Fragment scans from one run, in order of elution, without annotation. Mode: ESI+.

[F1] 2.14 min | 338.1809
strong (>30%): 130.0864 146.0813 306.1544
medium (5-30%): 84.0446 85.0287 87.0442 98.0601 128.0706 160.0971 288.1439

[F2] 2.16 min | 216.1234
strong (>30%): 216.1228
medium (5-30%): 98.0601 113.0598 124.0758 125.0598 140.0707 142.0864 154.1227 156.1020 184.0968

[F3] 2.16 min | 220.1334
strong (>30%): 220.1335
medium (5-30%): 88.0759 96.0445 111.0441 128.0707 138.0550 170.0813
weak (<5%): 132.1021 146.0812 188.0919

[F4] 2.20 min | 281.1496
strong (>30%): 281.1505
medium (5-30%): 245.1287 263.1391
weak (<5%): 124.0759 127.0390 176.1073 194.1178 207.1142 263.1041 264.1206

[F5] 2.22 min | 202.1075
strong (>30%): 84.0446 97.0649 98.0601 111.0441 124.0758 125.0598 126.0550 128.0707 142.0864 170.0813

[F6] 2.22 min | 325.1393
strong (>30%): 307.1280 325.1401
medium (5-30%): 261.1218 275.1031 279.1341 289.1172 293.1134 307.0902 308.1107
weak (<5%): 231.1134

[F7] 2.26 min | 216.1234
strong (>30%): 98.0602 113.0598 140.0707 156.1021 184.0970 216.1232
medium (5-30%): 124.0759 125.0598 142.0865 166.0863

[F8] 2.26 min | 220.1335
strong (>30%): 220.1336
medium (5-30%): 85.0650 88.0758 113.0598
weak (<5%): 81.0337 97.0649 111.0442 128.0707 132.1019 170.0812

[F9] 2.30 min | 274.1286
strong (>30%): 88.0758 256.1175
medium (5-30%): 84.0446 139.0391 151.0390 167.0341 179.0703 183.0654 206.0810 224.0916

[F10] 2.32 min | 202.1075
strong (>30%): 83.0493 110.0601 111.0441 128.0707 170.0813
medium (5-30%): 84.0445 86.0602 142.0863 152.0707 202.1066

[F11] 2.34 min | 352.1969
strong (>30%): 160.0971 174.1128
medium (5-30%): 85.0286 88.0758 97.0649 118.0864 142.0865 143.0705 144.1021 320.1705

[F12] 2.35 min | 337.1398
strong (>30%): 337.1396
medium (5-30%): 155.0340 275.1381 291.1336 301.1177 305.1132 319.0902 319.1287 319.1642 320.1136

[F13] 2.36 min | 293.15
strong (>30%): 293.1503
medium (5-30%): 275.1391
weak (<5%): 85.0285 108.0809 127.0391 136.0757 139.0389 169.0499 247.1458 263.1390

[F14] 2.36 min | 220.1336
strong (>30%): 113.0598 220.1338
medium (5-30%): 85.0649 97.0649
weak (<5%): 81.0337 111.0441 128.0707 146.1177 161.0627 170.0814

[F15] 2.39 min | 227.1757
strong (>30%): 227.1757
medium (5-30%): 96.0809 100.1122 114.0915 209.1652
weak (<5%): 79.0545 97.0650 113.1073 115.0759 124.0760

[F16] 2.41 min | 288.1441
strong (>30%): 88.0758 183.0653 270.1330
medium (5-30%): 102.0915 109.0761 151.0390 196.0974 220.0970 238.1074 244.1450

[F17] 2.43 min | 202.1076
strong (>30%): 100.0757 110.0601 125.0598 142.0864 152.0707
medium (5-30%): 83.0493 84.0445 126.0550 128.0707 170.0813

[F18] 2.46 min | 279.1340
strong (>30%): 279.1350
medium (5-30%): 142.0865 149.0235 152.0709 184.0970 202.1074 247.1079 261.1242
weak (<5%): 110.0602 125.0598

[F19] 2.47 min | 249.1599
strong (>30%): 231.1494 249.1611
medium (5-30%): 101.0598 214.1229
weak (<5%): 139.0390 181.0497 186.1280 188.1443 217.0978 231.1122

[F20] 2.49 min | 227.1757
strong (>30%): 227.1756
medium (5-30%): 96.0808 100.1121 114.0915 124.0758 209.1651
weak (<5%): 79.0546 110.0602 113.1076 209.1294

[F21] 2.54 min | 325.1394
strong (>30%): 307.1285 325.1400
medium (5-30%): 140.0710 261.1224 262.1076 275.1025 279.1338 289.1194 293.1131 308.1117

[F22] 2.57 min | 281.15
strong (>30%): 281.1500
medium (5-30%): 245.1287 263.1076 263.1391
weak (<5%): 123.0795 124.0759 193.0976 219.1499 249.1248 264.1234

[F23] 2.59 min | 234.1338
strong (>30%): 110.0602 111.0441 114.0551 116.0707 128.0707 152.0708 202.1074
medium (5-30%): 143.0704 160.0970 170.0813

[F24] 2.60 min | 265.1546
strong (>30%): 265.1552
medium (5-30%): 95.0492 101.0598 139.0754 143.0704 171.1017 221.1287 247.1083 247.1443
weak (<5%): 109.0649

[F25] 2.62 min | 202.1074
strong (>30%): 86.0602 110.0601 111.0441 114.0550 128.0706 152.0706 170.0812 202.1066
medium (5-30%): 142.0863 160.0970

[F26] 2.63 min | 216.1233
strong (>30%): 124.0758 125.0598 139.0754 142.0864 156.1021 157.0861 216.1222
medium (5-30%): 87.0806 97.0649 100.0758

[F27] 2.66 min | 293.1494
strong (>30%): 293.1510
medium (5-30%): 125.0600 157.0863 216.1234 233.0936 247.1448 275.1393
weak (<5%): 75.0443 261.1231 275.1039

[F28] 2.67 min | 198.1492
strong (>30%): 156.1022 166.1229 198.1490
medium (5-30%): 96.0808 124.0759 124.1121 138.0915 139.0755
weak (<5%): 152.1437 183.0715

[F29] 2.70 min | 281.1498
strong (>30%): 281.1503
medium (5-30%): 147.0918 245.1301 263.1030 263.1392 264.1232
weak (<5%): 124.0759 218.1177 235.1459 249.1241

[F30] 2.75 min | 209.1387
strong (>30%): 89.0599 103.0755
medium (5-30%): 133.0861 147.1015
weak (<5%): 147.0576 147.0806 152.0823 168.0658 191.0884 191.1252

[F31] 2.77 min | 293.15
strong (>30%): 293.1506
medium (5-30%): 275.1394
weak (<5%): 85.0286 110.0601 231.1495 247.1110 247.1467 261.1234 275.1037 276.1210

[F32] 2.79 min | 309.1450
strong (>30%): 309.1450
medium (5-30%): 124.0759 246.1128 247.1456 263.1387 273.1224 277.1189 291.0974 291.1339 292.1189

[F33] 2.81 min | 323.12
strong (>30%): 291.0977 323.1232
medium (5-30%): 174.0550 259.0721 277.1175 291.1320 305.1125 305.1494
weak (<5%): 124.0758 260.0917

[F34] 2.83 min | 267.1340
strong (>30%): 249.1238 267.1345
medium (5-30%): 203.1191 221.1299 231.1134 250.1071
weak (<5%): 120.0809 222.1134 235.1083 235.1447

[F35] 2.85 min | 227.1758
strong (>30%): 100.1122 209.1651 227.1756
weak (<5%): 83.0857 117.1388 139.0864

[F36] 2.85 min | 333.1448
strong (>30%): 315.1330 333.1451
medium (5-30%): 255.1138 283.1069 301.1169
weak (<5%): 228.0886 229.0975 241.0981 242.1045 287.1376

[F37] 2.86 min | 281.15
strong (>30%): 281.1498
medium (5-30%): 147.0918 263.1390
weak (<5%): 127.0390 165.1027 218.1179 245.1311 249.1235 263.1042 264.1238

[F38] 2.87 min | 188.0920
strong (>30%): 114.0550 128.0706 146.0812 156.0655
medium (5-30%): 86.0601 96.0444 188.0918
weak (<5%): 82.0289 98.0601 129.0545

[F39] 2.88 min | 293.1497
strong (>30%): 293.1506
medium (5-30%): 206.1179 247.1449 275.1394
weak (<5%): 122.0602 124.0758 202.1228 231.1503 249.1598 261.1249

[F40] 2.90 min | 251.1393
strong (>30%): 215.1185 251.1401
medium (5-30%): 233.0935 233.1290
weak (<5%): 135.0917 152.0711 200.0954 206.1177 219.1147 234.1128

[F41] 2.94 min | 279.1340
strong (>30%): 279.1348
medium (5-30%): 247.1080 261.1238
weak (<5%): 95.0492 149.0235 190.1229 229.0968 233.1288 235.1435 261.1622

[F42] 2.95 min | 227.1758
strong (>30%): 100.1121 209.1651 227.1767
medium (5-30%): 93.0701 107.0859 121.1012 123.0803 167.0701 181.0853 210.1131

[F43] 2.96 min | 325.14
strong (>30%): 136.0759 153.1024 307.1284 325.1395
medium (5-30%): 218.1178 278.1387 279.1335 293.1135 307.1653 308.1136

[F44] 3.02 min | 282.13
strong (>30%): 264.1226 282.1336
medium (5-30%): 176.1069 197.0444 204.1020 222.1485 232.0968 236.1276 250.1068 264.1591

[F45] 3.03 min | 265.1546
strong (>30%): 247.1443 265.1556
medium (5-30%): 219.1497 247.1096
weak (<5%): 111.0441 138.1027 203.1187 206.1178 233.1289 248.1284

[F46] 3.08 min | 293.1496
strong (>30%): 293.1501
medium (5-30%): 261.1234 275.1386
weak (<5%): 215.1201 219.0698 233.1300 247.1458 249.1599 275.1047 276.1239

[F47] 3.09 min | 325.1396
strong (>30%): 307.1281 325.1396
medium (5-30%): 136.0758 218.1180 261.1217 262.1075 279.1334 293.1138 307.1655 308.1132

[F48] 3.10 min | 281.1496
strong (>30%): 263.1390 281.1500
medium (5-30%): 189.1029 235.1450 249.1234 264.1237
weak (<5%): 203.1202 231.1133 236.1284 263.1081

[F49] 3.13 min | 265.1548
strong (>30%): 247.1443 265.1556
medium (5-30%): 229.1339 247.1082
weak (<5%): 124.0760 162.0916 219.1501 220.0975 233.0938 233.1287

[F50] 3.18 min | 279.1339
strong (>30%): 147.0918 279.1350
medium (5-30%): 247.1084 247.1444 261.1243
weak (<5%): 124.0759 229.0974 233.1300 261.1599 262.1071

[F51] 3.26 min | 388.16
strong (>30%): 89.0598 261.1118 289.1072 307.0813 307.1177 317.1017 335.1125 353.0858 353.1234 371.1346

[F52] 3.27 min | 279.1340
strong (>30%): 147.0918 279.1346
medium (5-30%): 188.1075 229.0976 247.1082 261.1236
weak (<5%): 203.1184 216.1023 235.1441 247.1443

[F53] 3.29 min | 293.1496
strong (>30%): 293.1503
medium (5-30%): 130.0863 261.1235 275.1389
weak (<5%): 136.0757 233.1302 243.1133 247.1455 275.1036 276.1234

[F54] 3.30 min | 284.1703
strong (>30%): 117.0546
medium (5-30%): 89.0598 133.0859 161.0809 267.1440
weak (<5%): 87.0441 88.0216 131.0702 207.1226 266.1487

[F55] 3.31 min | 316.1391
strong (>30%): 102.0914 207.0651 284.1123
medium (5-30%): 85.0286 123.1169 127.0754 155.0702 224.0912 281.1020 299.1125

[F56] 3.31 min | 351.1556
strong (>30%): 351.1554
medium (5-30%): 301.1184 319.1284 333.1448
weak (<5%): 145.0497 273.1216 291.1334 305.1484 315.1306 334.1295

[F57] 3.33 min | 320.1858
strong (>30%): 320.1859
medium (5-30%): 179.0702
weak (<5%): 133.0648 161.0600 189.0548 195.0647 220.1334 302.1415 302.1757 303.1342

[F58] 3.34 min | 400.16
strong (>30%): 99.0442 111.0441 127.0391 155.0340 187.0603 319.1175 347.1130 365.1241 383.1350 400.1602

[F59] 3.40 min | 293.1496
strong (>30%): 275.1390 293.1503
medium (5-30%): 258.1126 261.1234 276.1223
weak (<5%): 138.0914 150.0914 229.1360 233.1302 247.1443

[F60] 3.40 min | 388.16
strong (>30%): 200.0914 289.1067 293.1024 307.1176 317.1018 325.1275 335.1120 353.0862 353.1237 371.1330

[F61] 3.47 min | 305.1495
strong (>30%): 273.1234 305.1501
medium (5-30%): 245.1283 287.1385
weak (<5%): 137.0598 139.0393 230.1047 243.0007 261.1612 287.1018

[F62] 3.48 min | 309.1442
strong (>30%): 291.1338 309.1454
medium (5-30%): 164.0706 246.1126 249.1233 263.1382 264.1229 277.1187 291.1705 292.1173

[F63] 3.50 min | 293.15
strong (>30%): 275.1391 293.1502
medium (5-30%): 127.0391 233.1299 247.1447 261.1237
weak (<5%): 85.0286 248.1279 249.1602 276.1226

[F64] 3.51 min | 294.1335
strong (>30%): 276.1225 294.1334
medium (5-30%): 138.1278 230.1177 248.1275
weak (<5%): 202.1224 216.1019 258.1125 262.1069 276.1949

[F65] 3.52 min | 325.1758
strong (>30%): 179.1180 263.1754 325.1762
medium (5-30%): 124.0758 251.1393 289.1543 293.1133 307.1276 307.1649
weak (<5%): 293.1496

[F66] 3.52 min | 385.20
strong (>30%): 385.2034
medium (5-30%): 289.1088 303.1227 321.1302 331.1180 349.1281 350.1281 353.1345 367.1502 368.1361

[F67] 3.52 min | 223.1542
strong (>30%): 89.0598 117.0910
medium (5-30%): 133.0860 223.1509
weak (<5%): 107.0703 135.1014 161.1173 163.0755 177.1129 179.1280

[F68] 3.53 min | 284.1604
strong (>30%): 284.1601
medium (5-30%): 170.0925 248.1411 266.1506
weak (<5%): 156.0766 222.1609 224.1030 224.1637 240.1707 266.1027

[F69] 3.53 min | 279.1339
strong (>30%): 261.1237 279.1343
medium (5-30%): 233.1307 234.1124 247.1081 247.1440 261.1595
weak (<5%): 124.0758 188.1075 229.1262

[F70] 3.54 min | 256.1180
strong (>30%): 124.0758 156.1021
medium (5-30%): 96.0807 138.0914 139.0754 157.0860 164.1071 182.0811 224.0921 256.1150

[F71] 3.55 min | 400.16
strong (>30%): 255.0996 319.1180 337.1286 347.1125 365.1234 383.1334
medium (5-30%): 273.1122 301.1067 305.1017 347.1500

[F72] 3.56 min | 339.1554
strong (>30%): 261.1239 293.1494 339.1553
medium (5-30%): 234.1361 263.1392 279.1334 289.1177 307.1287 321.1436 322.1299

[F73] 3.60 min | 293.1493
strong (>30%): 293.1505
medium (5-30%): 247.1443 248.1280 261.1238 275.1390
weak (<5%): 136.0758 138.0915 202.1228 204.1382 276.1232

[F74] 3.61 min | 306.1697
strong (>30%): 306.1698
medium (5-30%): 96.0808 256.1335 274.1440 288.1593
weak (<5%): 228.1386 260.1647 262.1796 274.0345 288.1244

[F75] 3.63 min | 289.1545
strong (>30%): 257.1285 289.1558
medium (5-30%): 229.1340
weak (<5%): 86.0965 144.0657 176.0918 214.1097 242.1051 248.1492 271.1077

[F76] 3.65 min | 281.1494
strong (>30%): 281.1498
medium (5-30%): 96.0808 122.0601 124.0758 208.1333 221.1301 249.1241 253.1546 263.1015 263.1419

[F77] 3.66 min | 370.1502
strong (>30%): 145.0497 169.0497
medium (5-30%): 139.0390 179.0340 239.0550 253.0704 271.0796 303.1078 335.1129 353.1264

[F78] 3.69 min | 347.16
strong (>30%): 315.1337 347.1610
medium (5-30%): 241.0976 242.1048 283.1074
weak (<5%): 213.1024 214.1095 255.1141 287.1386 329.1469

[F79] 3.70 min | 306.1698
strong (>30%): 306.1697
medium (5-30%): 96.0808 179.0338 239.0553 256.1343 274.1436 288.1593
weak (<5%): 228.1385 260.1648 274.1082

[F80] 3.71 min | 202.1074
strong (>30%): 142.0863 160.0968 170.0811
medium (5-30%): 96.0444 100.0393 100.0756 114.0549 128.0705 156.0655 202.1071

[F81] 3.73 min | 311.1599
strong (>30%): 117.0547 233.1291 311.1605
medium (5-30%): 89.0598 133.0860 188.1070 190.1226 279.1338 293.1486 294.1322

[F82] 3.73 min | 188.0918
strong (>30%): 114.0550 128.0706 146.0812 156.0655
medium (5-30%): 86.0601 96.0444 114.0913 188.0915
weak (<5%): 82.0288 129.0546

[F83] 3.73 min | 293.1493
strong (>30%): 293.1515
medium (5-30%): 184.0970 248.1281 258.1123 261.1235 275.1068 275.1389 276.1229
weak (<5%): 202.1225 204.1387

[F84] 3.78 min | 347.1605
strong (>30%): 315.1336 347.1606
medium (5-30%): 241.0973 242.1046
weak (<5%): 214.1103 255.1133 283.1074 287.1384 329.1478

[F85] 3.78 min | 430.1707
strong (>30%): 303.1226 331.1179 335.1128 349.1281 363.1077 367.1409 377.1220 395.1341 413.1465 430.1739

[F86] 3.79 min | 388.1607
strong (>30%): 247.0960 275.0915 289.1068 293.1020 307.1174 325.1282 335.1124 335.1491 353.1232 371.1328

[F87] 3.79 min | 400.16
strong (>30%): 273.1120 301.1067 319.1174 337.1284 347.1125 347.1495 365.1234 365.1614 383.1328
medium (5-30%): 305.1018

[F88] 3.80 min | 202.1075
strong (>30%): 128.0707 142.0863 160.0971 170.0812
medium (5-30%): 96.0445 100.0393 114.0551 152.0707 166.1591 184.0756

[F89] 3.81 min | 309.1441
strong (>30%): 218.1177 246.1124 292.1177 309.1440
medium (5-30%): 147.1168 245.1305 249.1233 277.1185 291.1326 291.1703

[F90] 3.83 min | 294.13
strong (>30%): 262.1072 294.1332
medium (5-30%): 160.0753 174.0911 188.0706 202.0863 216.1022 230.0810 234.1119 276.1232

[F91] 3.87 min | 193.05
strong (>30%): 88.0216 122.0093
medium (5-30%): 176.0199

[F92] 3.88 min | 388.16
strong (>30%): 261.1117 275.0914 289.1069 293.1021 307.1172 325.1283 335.1122 335.1494 353.1232 371.1318

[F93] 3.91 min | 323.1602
strong (>30%): 263.1394 273.1235 291.1336 305.1485 323.1604
medium (5-30%): 245.1278 291.0970 305.1089 306.1344 309.1446

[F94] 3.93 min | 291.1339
strong (>30%): 124.0757 245.1286 273.1234 291.1338
medium (5-30%): 200.1071 217.0982 228.1021 230.1195 246.1124 274.1072

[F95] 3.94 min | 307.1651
strong (>30%): 307.1656
medium (5-30%): 139.0389 220.0970 233.1292 248.1281 275.1029 275.1389 289.1162 289.1540
weak (<5%): 290.1385

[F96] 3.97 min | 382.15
strong (>30%): 83.0493 85.0285 111.0441 143.0704 155.0339 157.0499 347.1136 364.1385 365.1259 382.1501

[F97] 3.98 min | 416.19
strong (>30%): 317.1022 318.2794 321.0969 335.1122 353.1233 363.1065 363.1452 381.1174 381.1561 399.1231

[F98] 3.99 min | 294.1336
strong (>30%): 262.1073 294.1334
medium (5-30%): 122.0964 188.0706 202.0862 230.0815 234.1116 248.1267 276.1231
weak (<5%): 189.0778

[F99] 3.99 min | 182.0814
strong (>30%): 140.0706 182.0813
medium (5-30%): 108.0445 112.0757 113.0598 122.0601
weak (<5%): 81.0337 125.0473 150.0550 154.0864

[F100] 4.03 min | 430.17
strong (>30%): 289.1070 317.1018 331.1173 335.1126 349.1279 363.1078 367.1395 377.1232 395.1325 413.1468

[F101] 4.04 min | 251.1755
strong (>30%): 233.1652 251.1760
medium (5-30%): 101.0598 117.0547 205.1705 206.1176 234.1124
weak (<5%): 93.0702 107.0855 215.1094

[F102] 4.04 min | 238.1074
strong (>30%): 121.0649 164.0707
medium (5-30%): 178.0856 206.0813 206.1182 220.0970 238.1069
weak (<5%): 91.0542 93.0699 220.1333

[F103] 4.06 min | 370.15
strong (>30%): 147.0653 181.0496 213.0757 370.1499
medium (5-30%): 89.0598 121.0285 303.1078 335.1123 335.1494 353.1241

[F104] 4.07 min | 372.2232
strong (>30%): 117.0546
medium (5-30%): 89.0598 133.0860 161.0810 177.1123 355.1999 372.2216
weak (<5%): 87.0442 337.1311 355.1433

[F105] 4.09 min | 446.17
strong (>30%): 305.1020 333.0963 347.1122 351.1074 365.1234 379.0977 383.1328 393.1123 393.1638 411.1237

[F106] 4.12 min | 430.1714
strong (>30%): 289.1072 303.1219 317.1019 331.1172 335.1122 349.1283 367.1390 377.1232 395.1324 413.1441

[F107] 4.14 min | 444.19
strong (>30%): 285.1119 303.1225 331.1175 345.1336 349.1291 363.1066 363.1447 377.1250 391.1412 409.1542

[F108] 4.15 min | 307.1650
strong (>30%): 289.1544 307.1653
medium (5-30%): 229.1345 261.1602 275.1388
weak (<5%): 247.1069 247.1461 257.1285 274.1312 275.1031

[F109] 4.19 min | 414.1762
strong (>30%): 301.1068 315.1223 319.1186 333.1334 351.1444 361.1281 379.1393 397.1519 414.1779
medium (5-30%): 273.1118

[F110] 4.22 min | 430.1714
strong (>30%): 289.1072 317.1023 331.1172 335.1125 349.1286 363.1083 367.1389 377.1231 395.1317 413.1454

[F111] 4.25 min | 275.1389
strong (>30%): 122.0601 230.1177 275.1390
medium (5-30%): 159.1169 161.0962 188.1071 190.1227 202.1228 204.1386 232.1334

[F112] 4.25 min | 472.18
strong (>30%): 313.1068 331.1182 345.1338 359.1131 373.1284 391.1396 405.1176 409.1530 419.1301 437.1406

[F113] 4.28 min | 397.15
strong (>30%): 273.1128 301.1077 315.1228 319.1217 333.1349 361.1289 365.1329 379.1418 380.1317 397.1542

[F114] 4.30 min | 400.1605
strong (>30%): 262.1074 318.0976 336.1084 337.1283 347.1123 350.1238 365.1230 368.1339 383.1308
medium (5-30%): 319.1174

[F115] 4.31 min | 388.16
strong (>30%): 87.0442 353.1234
medium (5-30%): 131.0704 275.0916 293.1022 307.1175 325.1281 335.1124 353.1604 371.1314

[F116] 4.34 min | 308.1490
strong (>30%): 290.1385 308.1488
medium (5-30%): 141.0546 230.1176 258.1125 262.1435 276.1227
weak (<5%): 202.1225 216.1017 244.0968

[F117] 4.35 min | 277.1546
strong (>30%): 120.0809 130.0864 232.1334 277.1548
medium (5-30%): 157.0762 190.1227 204.1385 217.0988 245.0569 245.1288

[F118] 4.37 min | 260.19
strong (>30%): 99.0441
medium (5-30%): 201.1122
weak (<5%): 142.0864 146.0966 158.1177 214.1591 216.1749 228.1216

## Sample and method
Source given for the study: environmental samples
Mass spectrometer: Q Exactive
Material: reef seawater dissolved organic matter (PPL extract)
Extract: solid-phase extraction (PPL)
Setting: coral reef, Moorea
Project: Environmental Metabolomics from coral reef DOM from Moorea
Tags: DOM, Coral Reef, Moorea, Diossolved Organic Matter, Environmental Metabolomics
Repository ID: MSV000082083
